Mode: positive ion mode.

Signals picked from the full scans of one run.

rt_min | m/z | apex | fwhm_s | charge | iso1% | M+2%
15.43 | 618.600 | 3.1e1 | 9 | - | - | -
15.43 | 185.989 | 1.2e1 | 6 | - | - | -
15.44 | 496.493 | 3.4e1 | 7 | - | - | -
15.44 | 526.542 | 3.0e1 | 4 | - | - | -
15.44 | 624.656 | 2.5e1 | 7 | - | - | -
15.44 | 605.593 | 2.4e1 | 8 | - | - | -
15.44 | 103.957 | 1.7e1 | 6 | - | - | -
15.45 | 578.562 | 4.3e1 | 8 | - | - | -
15.45 | 634.619 | 4.1e1 | 3 | - | - | -
15.45 | 182.194 | 1.9e1 | 11 | - | - | -
15.45 | 525.528 | 1.6e1 | 3 | - | - | -
15.46 | 536.515 | 4.9e1 | 8 | - | - | -
15.46 | 510.506 | 3.7e1 | 8 | - | - | -
15.46 | 165.993 | 3.0e1 | 9 | - | - | -
15.46 | 553.548 | 2.8e1 | 3 | - | - | -
15.46 | 682.627 | 1.1e1 | 6 | - | - | -
15.46 | 540.205 | 1.0e1 | 4 | - | - | -
15.47 | 144.986 | 6.0e1 | 28 | - | - | -
15.47 | 512.528 | 3.2e1 | 8 | - | - | -
15.47 | 338.347 | 2.7e1 | 4 | - | - | -
15.47 | 614.545 | 2.7e1 | 8 | - | - | -
15.47 | 551.540 | 2.5e1 | 12 | - | - | -
15.47 | 670.632 | 1.7e1 | 7 | - | - | -
15.47 | 538.542 | 5.0e1 | 11 | - | - | -
15.47 | 142.993 | 3.6e1 | 9 | - | - | -
15.47 | 114.015 | 2.5e1 | 14 | - | - | -
15.47 | 156.993 | 2.1e1 | 11 | - | - | -
15.47 | 528.567 | 1.6e1 | 5 | - | - | -
15.48 | 580.586 | 5.1e1 | 5 | - | - | -
15.48 | 524.529 | 4.2e1 | 4 | - | - | -
15.48 | 574.546 | 3.6e1 | 6 | - | - | -
15.48 | 508.485 | 2.9e1 | 4 | - | - | -
15.48 | 630.611 | 2.6e1 | 5 | - | - | -
15.48 | 692.714 | 1.9e1 | 6 | - | - | -
15.48 | 572.531 | 1.9e1 | 4 | - | - | -
15.48 | 100.966 | 1.8e1 | 3 | - | - | -
15.48 | 603.580 | 1.8e1 | 6 | - | - | -
15.48 | 690.678 | 1.5e1 | 4 | - | - | -
15.48 | 970.571 | 1.4e1 | 6 | - | - | -
15.48 | 581.209 | 1.4e1 | 6 | - | - | -
15.49 | 223.992 | 4.4e1 | 6 | - | - | -
15.49 | 648.632 | 3.1e1 | 3 | - | - | -
15.49 | 582.224 | 2.2e1 | 4 | - | - | -
15.50 | 565.551 | 2.5e1 | 4 | - | - | -
15.50 | 539.202 | 2.4e1 | 4 | - | - | -
15.50 | 335.319 | 2.0e1 | 4 | - | - | -
15.50 | 470.469 | 1.8e1 | 8 | - | - | -
15.51 | 582.597 | 4.4e1 | 12 | - | - | -
15.51 | 610.634 | 3.2e1 | 5 | - | - | -
15.51 | 664.692 | 2.1e1 | 5 | - | - | -
15.51 | 523.505 | 2.1e1 | 5 | - | - | -
15.51 | 665.691 | 1.5e1 | 4 | - | - | -
15.51 | 105.957 | 1.1e1 | 8 | - | - | -
15.52 | 568.586 | 3.8e1 | 9 | - | - | -
15.52 | 616.580 | 3.6e1 | 11 | - | - | -
15.52 | 611.633 | 2.1e1 | 10 | - | - | -
15.52 | 484.493 | 2.0e1 | 14 | - | - | -
15.52 | 532.482 | 2.0e1 | 4 | - | - | -
15.52 | 537.524 | 1.9e1 | 5 | - | - | -
15.52 | 641.136 | 1.5e1 | 5 | - | - | -
15.52 | 599.517 | 1.1e1 | 3 | - | - | -
15.52 | 114.080 | 1.0e1 | 10 | - | - | -
15.53 | 590.571 | 4.4e1 | 3 | - | - | -
15.53 | 608.615 | 4.0e1 | 18 | - | - | -
15.53 | 449.276 | 3.8e1 | 8 | - | - | -
15.53 | 534.503 | 2.6e1 | 3 | - | - | -
15.53 | 539.541 | 2.4e1 | 8 | - | - | -
15.53 | 646.637 | 2.3e1 | 3 | - | - | -
15.53 | 183.966 | 1.9e1 | 11 | - | - | -
15.53 | 103.961 | 1.7e1 | 5 | - | - | -
15.53 | 492.461 | 1.5e1 | 5 | - | - | -
15.53 | 687.657 | 1.2e1 | 5 | - | - | -
15.53 | 576.545 | 4.6e1 | 5 | 1 | 51 | -
15.53 | 632.614 | 2.9e1 | 14 | - | - | -
15.53 | 660.651 | 2.7e1 | 10 | - | - | -
15.53 | 709.142 | 1.5e1 | 5 | - | - | -
15.53 | 228.203 | 1.0e1 | 5 | - | - | -
15.54 | 467.284 | 5.3e1 | 15 | - | - | -
15.54 | 145.956 | 3.2e1 | 5 | - | - | -
15.54 | 508.493 | 3.1e1 | 9 | - | - | -
15.54 | 609.629 | 2.5e1 | 4 | - | - | -
15.54 | 663.674 | 1.7e1 | 5 | - | - | -
15.54 | 102.131 | 1.6e1 | 8 | - | - | -
15.54 | 102.094 | 1.3e1 | 6 | - | - | -
15.55 | 574.530 | 3.4e1 | 4 | - | - | -
15.55 | 146.982 | 2.8e1 | 5 | - | - | -
15.55 | 581.592 | 2.6e1 | 7 | - | - | -
15.55 | 465.260 | 1.6e1 | 5 | - | - | -
15.55 | 435.258 | 1.4e1 | 6 | - | - | -
15.55 | 391.294 | 1.0e1 | 4 | - | - | -
15.56 | 566.562 | 5.2e1 | 4 | - | - | -
15.56 | 638.661 | 2.7e1 | 2 | - | - | -
15.56 | 678.690 | 1.9e1 | 5 | - | - | -
15.56 | 518.471 | 1.6e1 | 5 | - | - | -
15.56 | 927.247 | 1.5e1 | 8 | - | - | -
15.56 | 641.587 | 1.3e1 | 5 | - | - | -
15.57 | 625.654 | 1.7e1 | 7 | - | - | -
15.57 | 617.591 | 1.4e1 | 4 | - | - | -
15.58 | 550.543 | 5.4e1 | 7 | - | - | -
15.58 | 562.531 | 4.4e1 | 12 | - | - | -
15.58 | 540.546 | 4.1e1 | 4 | - | - | -
15.58 | 674.650 | 3.0e1 | 14 | - | - | -
15.58 | 537.527 | 2.9e1 | 5 | - | - | -
15.58 | 286.912 | 2.3e1 | 3 | - | - | -
15.58 | 621.617 | 2.0e1 | 7 | - | - | -
15.58 | 101.965 | 1.3e1 | 8 | - | - | -
15.58 | 273.177 | 1.2e1 | 4 | - | - | -
15.58 | 609.187 | 1.0e1 | 3 | - | - | -
15.58 | 622.634 | 5.2e1 | 6 | - | - | -
15.58 | 674.658 | 2.7e1 | 7 | - | - | -
15.58 | 579.579 | 2.4e1 | 4 | - | - | -
15.58 | 589.546 | 2.1e1 | 6 | - | - | -
15.58 | 505.263 | 1.9e1 | 4 | - | - | -
15.58 | 545.490 | 1.5e1 | 6 | - | - | -
15.58 | 241.889 | 1.0e1 | 6 | - | - | -
15.59 | 564.551 | 5.6e1 | 16 | 1 | 45 | -
15.59 | 646.637 | 3.6e1 | 8 | - | - | -
15.59 | 622.622 | 3.6e1 | 5 | - | - | -
15.59 | 630.587 | 3.0e1 | 5 | - | - | -
15.59 | 142.990 | 2.7e1 | 10 | - | - | -
15.59 | 486.295 | 2.3e1 | 7 | - | - | -
15.59 | 498.509 | 2.2e1 | 8 | - | - | -
15.59 | 584.611 | 1.7e1 | 5 | - | - | -
15.60 | 510.514 | 4.4e1 | 5 | - | - | -
15.60 | 662.659 | 3.7e1 | 19 | - | - | -
15.60 | 672.643 | 2.6e1 | 10 | - | - | -
15.60 | 165.996 | 2.5e1 | 6 | - | - | -
15.60 | 535.509 | 2.3e1 | 5 | - | - | -
15.60 | 528.551 | 2.0e1 | 3 | - | - | -
15.60 | 597.613 | 2.0e1 | 3 | - | - | -
15.60 | 642.588 | 1.9e1 | 3 | - | - | -
15.60 | 113.968 | 1.2e1 | 4 | - | - | -
15.61 | 608.607 | 4.3e1 | 4 | - | - | -
15.61 | 607.602 | 2.9e1 | 7 | - | - | -
15.61 | 635.630 | 2.8e1 | 9 | - | - | -
15.61 | 110.020 | 2.3e1 | 7 | - | - | -
15.61 | 599.413 | 2.2e1 | 4 | - | - | -
15.61 | 679.675 | 1.5e1 | 7 | - | - | -
15.61 | 530.343 | 1.5e1 | 5 | - | - | -
15.61 | 928.238 | 1.3e1 | 4 | - | - | -
15.61 | 706.724 | 1.2e1 | 3 | - | - | -
15.62 | 182.967 | 5.9e1 | 13 | - | - | -
15.62 | 602.569 | 4.4e1 | 6 | - | - | -
15.62 | 610.619 | 3.6e1 | 3 | - | - | -
15.62 | 449.269 | 3.3e1 | 5 | - | - | -
15.62 | 551.544 | 3.1e1 | 12 | - | - | -
15.62 | 630.599 | 3.1e1 | 16 | - | - | -
15.62 | 482.482 | 2.4e1 | 8 | - | - | -
15.62 | 607.614 | 2.2e1 | 7 | - | - | -
15.62 | 506.488 | 2.0e1 | 3 | - | - | -
15.62 | 113.520 | 1.2e1 | 4 | - | - | -
15.63 | 536.522 | 5.2e1 | 19 | - | - | -
15.63 | 590.575 | 5.0e1 | 5 | - | - | -
15.63 | 676.677 | 2.4e1 | 4 | - | - | -
15.63 | 575.542 | 2.2e1 | 3 | - | - | -
15.63 | 523.514 | 1.9e1 | 5 | - | - | -
15.63 | 147.938 | 1.0e1 | 5 | - | - | -
15.64 | 566.565 | 5.7e1 | 4 | - | - | -
15.64 | 145.961 | 4.1e1 | 16 | - | - | -
15.64 | 652.673 | 3.0e1 | 6 | - | - | -
15.64 | 520.495 | 2.6e1 | 7 | - | - | -
15.64 | 715.199 | 2.3e1 | 6 | - | - | -
15.64 | 637.647 | 2.1e1 | 6 | - | - | -
15.64 | 103.959 | 1.6e1 | 8 | - | - | -
15.64 | 592.585 | 5.9e1 | 12 | - | - | -
15.64 | 554.562 | 4.6e1 | 3 | - | - | -
15.64 | 496.490 | 3.1e1 | 13 | - | - | -
15.64 | 651.662 | 1.9e1 | 4 | - | - | -
15.64 | 101.968 | 1.1e1 | 7 | - | - | -
15.65 | 606.611 | 5.8e1 | 5 | - | - | -
15.65 | 618.601 | 4.1e1 | 6 | - | - | -
15.65 | 637.671 | 2.1e1 | 3 | - | - | -
15.65 | 675.668 | 1.7e1 | 4 | - | - | -
15.65 | 500.522 | 1.6e1 | 4 | - | - | -
15.65 | 684.643 | 1.3e1 | 5 | - | - | -
15.66 | 223.992 | 4.4e1 | 12 | - | - | -
15.66 | 634.634 | 4.4e1 | 16 | - | - | -
15.66 | 624.639 | 3.6e1 | 7 | - | - | -
15.66 | 136.026 | 2.7e1 | 12 | - | - | -
15.66 | 542.571 | 2.4e1 | 3 | - | - | -
15.66 | 589.553 | 2.4e1 | 5 | - | - | -
15.66 | 690.686 | 2.3e1 | 3 | - | - | -
15.66 | 537.523 | 2.2e1 | 4 | - | - | -
15.66 | 647.615 | 2.2e1 | 6 | - | - | -
15.66 | 708.732 | 1.1e1 | 5 | - | - | -
15.67 | 550.536 | 5.5e1 | 6 | - | - | -
15.67 | 594.602 | 5.0e1 | 23 | - | - | -
15.67 | 604.586 | 4.9e1 | 16 | - | - | -
15.67 | 636.643 | 4.7e1 | 9 | - | - | -
15.67 | 505.248 | 2.3e1 | 8 | - | - | -
15.67 | 102.127 | 2.0e1 | 6 | - | - | -
15.67 | 114.017 | 1.1e1 | 3 | - | - | -
15.68 | 582.605 | 3.9e1 | 6 | - | - | -
15.68 | 574.536 | 3.8e1 | 14 | - | - | -
15.68 | 485.293 | 3.6e1 | 5 | - | - | -
15.68 | 510.510 | 3.5e1 | 12 | - | - | -
15.68 | 660.646 | 3.4e1 | 7 | 1 | 56 | -
15.68 | 245.885 | 3.1e1 | 16 | - | - | -
15.68 | 529.258 | 2.8e1 | 4 | - | - | -
15.68 | 385.352 | 2.4e1 | 5 | - | - | -
